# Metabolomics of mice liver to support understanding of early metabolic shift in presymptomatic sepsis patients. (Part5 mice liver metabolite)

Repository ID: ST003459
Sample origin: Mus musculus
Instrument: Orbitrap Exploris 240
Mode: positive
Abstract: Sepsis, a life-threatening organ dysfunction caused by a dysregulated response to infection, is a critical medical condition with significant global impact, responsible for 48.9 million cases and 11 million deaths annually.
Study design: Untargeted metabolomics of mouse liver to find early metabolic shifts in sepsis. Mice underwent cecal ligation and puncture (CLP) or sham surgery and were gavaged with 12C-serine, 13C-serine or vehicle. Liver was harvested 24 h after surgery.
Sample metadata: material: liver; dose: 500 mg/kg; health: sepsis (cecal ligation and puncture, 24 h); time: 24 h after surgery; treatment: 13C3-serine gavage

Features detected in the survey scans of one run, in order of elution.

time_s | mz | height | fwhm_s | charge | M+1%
437 | 183.102 | 3.8e5 | 5 | - | -
437 | 225.043 | 7.8e5 | 3 | - | -
437 | 798.931 | 4.0e5 | 3 | - | -
437 | 842.656 | 2.6e5 | 3 | - | -
439 | 781.125 | 1.3e6 | 3 | - | -
439 | 101.096 | 1.3e6 | 3 | - | -
439 | 155.107 | 9.8e5 | 4 | - | -
439 | 781.793 | 8.0e5 | 3 | - | -
439 | 195.099 | 6.4e5 | 3 | - | -
439 | 185.115 | 5.3e5 | 3 | - | -
439 | 810.412 | 3.8e5 | 6 | - | -
439 | 113.060 | 3.2e5 | 187 | - | -
440 | 843.733 | 5.1e5 | 6 | - | -
440 | 358.270 | 4.5e5 | 3 | - | -
441 | 875.467 | 6.5e5 | 6 | - | -
441 | 88.076 | 3.8e5 | 179 | - | -
441 | 734.470 | 8.6e5 | 5 | - | -
441 | 839.178 | 6.1e5 | 4 | - | -
441 | 768.529 | 5.3e5 | 5 | - | -
442 | 734.656 | 1.3e6 | 4 | - | -
442 | 783.366 | 1.2e6 | 3 | 3 | 106
442 | 734.592 | 1.1e6 | 3 | - | -
442 | 783.765 | 1.0e6 | 4 | - | -
442 | 839.820 | 6.7e5 | 3 | - | -
442 | 827.450 | 4.0e5 | 3 | - | -
443 | 89.071 | 1.2e6 | 3 | - | -
443 | 183.138 | 1.2e6 | 3 | - | -
443 | 758.420 | 7.5e5 | 3 | - | -
444 | 885.054 | 1.4e6 | 3 | - | -
444 | 790.408 | 6.0e5 | 5 | - | -
445 | 804.813 | 1.3e6 | 5 | - | -
445 | 715.836 | 1.3e6 | 2 | - | -
445 | 804.937 | 1.1e6 | 5 | - | -
445 | 828.430 | 1.1e6 | 6 | - | -
447 | 771.640 | 1.2e6 | 6 | - | -
447 | 798.182 | 1.0e6 | 4 | - | -
447 | 890.465 | 8.3e5 | 5 | - | -
447 | 793.301 | 4.5e5 | 7 | - | -
448 | 309.227 | 1.2e6 | 4 | - | -
448 | 771.570 | 1.0e6 | 3 | - | -
